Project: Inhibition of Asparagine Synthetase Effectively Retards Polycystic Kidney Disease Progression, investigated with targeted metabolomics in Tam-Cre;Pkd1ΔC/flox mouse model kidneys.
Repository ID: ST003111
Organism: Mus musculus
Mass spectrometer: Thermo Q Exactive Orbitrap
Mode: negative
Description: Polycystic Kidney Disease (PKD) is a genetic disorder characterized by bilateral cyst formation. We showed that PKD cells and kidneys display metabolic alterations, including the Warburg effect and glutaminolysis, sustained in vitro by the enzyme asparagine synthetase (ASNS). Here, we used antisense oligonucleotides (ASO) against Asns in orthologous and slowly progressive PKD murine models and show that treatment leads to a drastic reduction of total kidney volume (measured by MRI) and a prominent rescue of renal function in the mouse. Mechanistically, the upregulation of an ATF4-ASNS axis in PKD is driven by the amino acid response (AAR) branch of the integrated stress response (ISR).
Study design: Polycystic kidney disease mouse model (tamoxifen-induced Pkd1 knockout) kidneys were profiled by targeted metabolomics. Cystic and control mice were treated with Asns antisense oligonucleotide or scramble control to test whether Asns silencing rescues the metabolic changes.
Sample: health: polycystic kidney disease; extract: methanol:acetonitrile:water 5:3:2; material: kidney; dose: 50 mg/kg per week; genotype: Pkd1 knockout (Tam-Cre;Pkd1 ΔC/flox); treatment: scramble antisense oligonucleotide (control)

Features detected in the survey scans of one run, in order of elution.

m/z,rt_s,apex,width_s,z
719.466,137,1.2e5,3,-
161.046,137,1.1e5,9,-
787.511,137,8.6e4,6,-
926.522,137,7.6e4,2,-
821.563,137,7.2e4,2,-
143.035,137,6.9e4,4,-
97.579,137,6.8e4,11,-
495.318,137,6.5e4,4,-
765.527,137,2.9e5,6,1
389.287,137,2.0e5,2,-
386.274,137,1.8e5,2,-
869.427,137,1.4e5,2,-
723.497,137,1.3e5,7,-
850.571,137,1.3e5,1,-
612.386,137,1.2e5,3,-
779.590,137,1.0e5,7,-
654.360,137,8.1e4,5,-
91.058,137,4.1e5,3,-
399.275,137,2.1e5,2,-
594.376,137,1.9e5,22,-
902.522,137,1.7e5,2,1
723.479,137,1.4e5,7,-
413.166,137,1.1e5,8,-
83.025,137,6.0e5,1,-
99.926,137,3.4e5,5,-
91.170,137,1.7e5,3,-
84.009,137,8.9e4,9,-
613.032,138,1.6e5,2,-
599.508,138,1.3e5,5,-
199.007,138,1.2e5,5,-
407.283,138,9.3e4,4,-
886.608,138,7.4e5,1,1
221.155,138,7.2e5,1,1
116.926,138,5.7e5,4,-
134.866,138,3.7e5,27,-
68.996,138,2.6e5,17,-
860.593,138,2.6e5,1,-
136.863,138,2.2e5,3,-
368.193,138,1.5e5,7,-
71.014,138,1.4e5,5,-
547.422,138,1.2e5,4,-
160.937,138,1.0e5,3,-
326.270,138,7.6e4,1,-
379.244,138,6.9e4,13,-
197.155,138,6.7e5,2,-
846.537,138,5.1e5,4,1
97.947,138,4.3e5,2,-
527.450,138,3.1e5,2,1
469.283,138,2.7e5,16,-
98.059,138,1.8e5,2,-
319.228,138,1.7e5,2,-
503.359,138,1.3e5,1,-
759.480,138,9.6e4,7,-
710.472,138,8.4e4,2,-
389.349,138,8.2e4,2,-
293.212,138,1.3e5,2,-
341.196,138,1.1e5,3,-
345.168,138,1.0e5,11,-
765.507,138,1.0e5,10,-
671.466,138,1.0e5,5,-
343.177,138,9.6e4,14,-
907.534,139,4.5e5,2,1
342.173,139,1.8e5,5,-
123.902,139,1.3e5,18,-
677.549,139,8.5e4,2,-
291.200,139,7.3e4,3,-
375.309,139,1.4e5,2,-
389.288,139,2.2e5,4,-
341.270,139,1.7e5,2,-
194.049,139,1.2e5,6,-
308.198,139,1.1e5,12,-
789.526,139,8.5e4,1,-
761.534,139,7.3e4,2,-
241.108,139,6.3e4,2,-
118.933,140,6.1e5,13,-
83.025,140,3.8e5,3,-
112.955,140,2.2e5,11,-
160.937,140,1.5e5,2,-
229.072,140,7.1e4,6,-
136.892,140,7.1e5,2,-
443.242,140,7.0e5,25,-
429.213,140,6.4e5,1,1
734.477,140,4.6e5,2,1
311.296,140,4.3e5,4,-
871.549,140,3.0e5,4,1
340.203,140,1.9e5,9,-
375.278,140,1.5e5,14,-
88.391,140,1.4e5,2,-
561.438,140,1.4e5,3,-
641.591,140,1.3e5,5,-
277.184,140,1.3e5,14,-
767.486,140,1.1e5,4,-
98.025,140,1.0e5,20,-
146.035,140,7.3e4,4,-
164.021,140,7.3e4,5,-
742.536,140,7.2e4,2,-
855.595,140,6.6e4,3,-
491.359,140,4.1e5,2,1
470.261,140,3.7e5,18,-
565.466,140,3.5e5,1,-
541.375,140,2.2e5,1,1
344.175,140,1.8e5,4,-
401.141,140,1.2e5,7,-
758.498,140,9.6e4,2,-
575.417,140,9.5e4,3,-
617.499,140,7.8e4,2,-
452.294,140,7.7e4,3,-
213.150,140,7.1e4,3,-
461.349,140,7.1e4,6,-
589.470,140,6.4e4,3,-
375.281,140,1.1e5,2,-
603.448,140,9.0e4,2,-
107.923,140,8.4e4,4,-
659.548,140,6.9e4,2,-
389.296,141,5.9e5,13,1
247.170,141,1.7e5,1,-
214.859,141,7.9e4,4,-
285.207,141,7.4e4,1,-
95.952,141,7.0e4,2,-
307.205,141,8.5e4,4,-
299.259,141,8.1e4,2,-
285.244,141,1.8e5,4,-
603.482,141,4.0e5,1,1
445.239,141,2.5e5,23,-
579.391,141,2.5e5,1,-
529.375,141,1.8e5,2,-
878.603,141,1.6e5,1,-
166.040,141,1.5e5,1,-
229.196,141,1.1e5,1,-
417.172,141,8.2e4,7,-
604.959,141,7.0e4,1,-
392.309,142,7.7e5,32,-
295.228,142,4.2e5,2,1
553.466,142,4.0e5,2,1
533.352,142,3.6e5,10,-
611.384,142,2.6e5,2,-
867.539,142,2.2e5,2,1
624.203,142,2.2e5,2,1
352.202,142,1.7e5,3,-
283.228,142,1.5e5,2,-
375.309,142,1.4e5,1,-
408.269,142,1.2e5,4,-
611.329,142,1.0e5,5,-
312.299,142,9.9e4,4,-
839.564,142,9.1e4,2,-
580.361,142,8.9e4,8,-
115.004,142,8.7e4,8,-
600.204,142,8.4e4,2,-
124.007,142,7.8e4,5,-
227.092,142,6.6e4,3,-
613.560,142,1.8e5,16,-
614.358,142,1.4e5,10,1
592.866,142,1.3e5,5,-
758.476,142,1.3e5,5,-
344.170,142,1.1e5,2,-
390.329,142,1.1e5,2,-
227.015,142,9.7e4,10,-
97.066,142,9.7e4,5,-
677.449,142,9.5e4,7,-
259.082,142,9.0e4,5,-
276.030,142,6.8e4,8,-
563.249,142,6.4e4,4,-
327.180,142,6.4e4,3,-
525.201,142,2.7e5,9,-
95.280,142,2.6e5,2,-
399.268,142,2.1e5,4,-
71.014,142,1.4e5,4,-
847.549,142,1.3e5,2,-
761.496,142,1.2e5,5,-
122.976,142,1.0e5,6,-
759.566,142,8.0e4,4,-
427.306,142,7.8e4,1,-
819.550,142,7.6e4,9,-
138.860,142,7.4e4,6,-
74.025,142,7.4e4,4,-
822.537,143,6.2e5,5,1
745.503,143,4.2e5,5,-
99.926,143,3.4e5,9,-
87.009,143,3.0e5,12,-
136.863,143,2.2e5,8,-
130.944,143,1.5e5,2,-
724.485,143,1.1e5,2,-
126.936,143,7.9e4,4,-
723.981,143,7.6e4,3,-
761.476,143,6.2e4,4,-
297.280,143,2.7e5,4,-
586.532,143,9.0e4,10,-
152.002,143,8.8e4,9,-
627.575,143,6.6e4,3,-
470.286,143,8.3e4,5,-
888.576,143,6.7e4,4,-
591.321,143,6.5e4,2,-
589.336,143,6.2e4,4,-
888.624,143,4.1e5,2,1
211.170,143,3.4e5,2,-
321.244,143,1.4e5,3,-
311.259,143,1.3e5,1,-
552.273,143,1.2e5,2,-
98.171,143,8.3e4,3,-
614.563,143,8.2e4,5,-
886.548,143,8.2e4,5,-
365.272,143,7.9e4,3,-
137.987,143,7.7e4,4,-
66.010,143,7.1e4,4,-
83.025,144,5.4e5,1,-
65.015,144,1.9e5,2,-
160.937,144,1.4e5,3,-
241.072,144,1.3e5,2,-
133.992,144,7.0e4,1,-
794.507,144,6.5e4,3,-
567.481,144,4.4e5,1,1
330.292,144,8.9e4,10,-
265.181,144,3.3e5,1,-
794.533,144,2.5e5,12,-
585.528,144,2.1e5,8,-
117.933,144,1.6e5,4,-
784.491,144,1.4e5,3,-
551.363,144,9.7e4,8,-
291.200,144,9.3e4,17,-
487.419,144,9.3e4,2,-
512.290,144,9.2e4,4,-
103.040,144,8.9e4,19,-
298.283,144,7.6e4,2,-
605.407,144,1.3e5,3,-
185.155,144,6.8e4,2,-
820.598,144,6.5e4,3,-
143.035,144,6.2e4,1,-
469.293,145,1.2e5,13,-
389.292,145,6.7e5,34,-
159.066,145,2.3e5,24,-
315.254,145,1.8e5,2,-
342.173,145,1.8e5,9,-
85.725,145,1.7e5,2,-
907.534,145,1.5e5,4,1
352.202,145,1.3e5,2,-
809.516,145,9.6e4,4,-
910.553,145,9.6e4,3,-
271.119,145,8.1e4,12,-
864.576,145,8.1e4,3,-
305.192,145,8.0e4,2,-
873.566,145,6.7e4,2,-
85.836,145,6.4e4,1,-
116.933,145,1.7e5,4,-
156.912,145,7.1e4,5,-
723.980,145,6.9e4,2,-
903.525,145,6.4e4,5,-
249.186,145,3.7e5,2,-
225.186,145,2.4e5,2,-
401.141,145,1.2e5,7,-
557.333,145,9.3e4,2,-
229.108,145,9.3e4,25,-
158.941,145,7.7e4,2,-
786.508,146,4.4e5,2,1
564.344,146,2.6e5,4,1
100.934,146,2.5e5,13,-
579.481,146,1.4e5,1,-
870.620,146,7.9e4,4,-
135.043,146,7.4e4,15,-
515.235,146,6.9e4,1,-
415.271,146,6.3e4,2,-
673.563,146,4.7e5,1,-
607.443,146,1.9e5,1,-
699.417,146,1.5e5,1,-
795.538,146,1.2e5,7,-
375.308,146,1.1e5,2,-
592.364,146,1.1e5,2,-
677.550,146,1.1e5,6,-
526.203,146,9.1e4,18,-
591.321,146,8.7e4,2,-
822.438,146,7.1e4,5,-
404.328,146,7.5e4,3,-
329.288,147,3.5e5,28,-
361.187,147,2.9e5,1,-
389.283,147,1.6e5,4,-
301.166,147,1.4e5,1,-
347.172,147,1.3e5,1,-
333.220,147,1.2e5,2,-
895.534,147,1.0e5,4,-
285.083,147,8.1e4,5,-
501.398,147,6.9e4,5,-
723.498,147,6.7e4,5,-
287.994,147,6.5e4,5,-
275.202,147,2.5e5,1,-
145.051,147,1.9e5,1,-
776.553,147,1.3e5,4,-
603.448,147,1.1e5,2,-
805.579,147,1.1e5,12,-
93.824,147,6.5e4,10,-
353.206,147,6.5e4,3,-
425.327,147,6.4e4,1,-
444.245,147,1.6e5,3,-
84.009,147,1.0e5,4,-
185.082,147,8.6e4,6,-
213.150,147,6.9e4,4,-
615.360,147,6.3e4,2,-
450.263,147,1.1e5,6,-
775.549,148,2.8e5,10,-
807.502,148,2.2e5,4,-
160.937,148,1.4e5,4,-
124.007,148,1.2e5,6,-
768.497,148,1.1e5,5,-
305.179,148,1.1e5,6,-
581.365,148,1.0e5,2,-
713.494,148,9.3e4,3,-
405.286,148,9.0e4,6,-
266.151,148,7.7e4,2,-
196.028,148,7.5e4,5,-
325.217,148,5.6e5,1,-
743.487,148,4.2e5,2,1
797.534,148,3.6e5,2,1
749.532,148,3.0e5,18,-
97.328,148,2.7e5,11,-
392.284,148,2.5e5,9,-
760.493,148,2.4e5,3,-
474.388,148,1.5e5,3,-
487.268,148,9.9e4,11,-
614.563,148,9.4e4,4,-
271.082,148,8.3e4,3,-
257.139,148,7.8e4,3,-
774.527,148,7.3e4,2,-
97.579,148,7.3e4,23,-
273.134,148,6.5e4,14,-
269.212,148,4.8e5,1,-
136.863,148,1.9e5,3,-
599.508,148,1.3e5,1,-
408.269,148,1.3e5,3,-
735.480,148,1.1e5,3,1
321.244,148,1.1e5,3,-
536.406,148,1.0e5,9,-
242.176,148,8.2e4,16,-
112.988,148,8.1e4,2,-
760.513,148,7.7e4,8,-
421.299,148,7.4e4,6,-
417.268,148,6.6e4,1,-
115.051,148,6.6e4,3,-
389.287,148,2.0e5,9,-
429.286,149,1.6e5,3,-
761.496,149,1.5e5,5,-
601.524,149,8.3e4,2,-
263.202,149,4.8e5,1,1
299.202,149,3.3e5,2,-
87.009,149,3.1e5,32,-
369.301,149,2.5e5,2,-
629.497,149,2.3e5,1,1
387.294,149,1.5e5,4,-
121.030,149,1.4e5,16,-
115.004,149,1.2e5,4,-
321.174,149,1.1e5,2,-
591.357,149,1.0e5,2,-
876.505,149,1.0e5,13,-
315.145,149,7.9e4,2,-
455.268,149,7.9e4,6,-
271.228,149,5.9e5,2,1
699.579,149,3.1e5,2,1
633.459,149,1.7e5,1,-
593.497,149,1.4e5,1,-
271.191,149,8.4e4,3,-
99.045,149,7.6e4,3,-
66.010,149,7.4e4,2,-
512.290,149,6.9e4,1,-
84.724,149,6.8e4,3,-
341.270,150,1.0e5,3,-
128.035,150,1.0e5,8,-
653.459,150,9.3e4,8,-
136.893,150,8.5e4,19,-
461.349,150,8.3e4,18,-
870.621,150,7.8e4,4,-
140.986,150,1.2e5,1,-
742.482,150,8.8e4,6,-
143.035,150,8.0e4,4,-
596.348,150,7.4e4,2,-
461.291,150,2.4e5,1,-
327.254,150,1.3e5,2,-
677.449,150,6.6e4,1,-
135.895,150,3.9e5,3,-
132.900,150,1.6e5,4,-
375.309,150,1.2e5,5,-
563.249,150,8.1e4,11,-
159.030,150,7.6e4,5,-
393.287,150,7.4e4,5,-
330.292,150,6.4e4,7,-
823.549,151,2.5e5,2,1
687.578,151,2.1e5,2,-
459.351,151,1.2e5,3,-
888.576,151,9.4e4,14,-
528.273,151,8.1e4,3,-
820.599,151,7.2e4,4,-
173.046,151,6.0e5,44,-
476.278,151,2.1e5,3,-
868.543,151,1.9e5,3,-
854.592,151,1.3e5,5,-
367.271,151,1.2e5,2,-
828.576,151,8.8e4,3,-
607.422,151,7.7e4,1,-
631.513,151,4.2e5,1,1
564.345,151,1.4e5,1,-
309.174,151,1.3e5,4,-
526.294,151,1.0e5,4,-
893.555,151,9.7e4,4,-
137.987,151,8.1e4,12,-
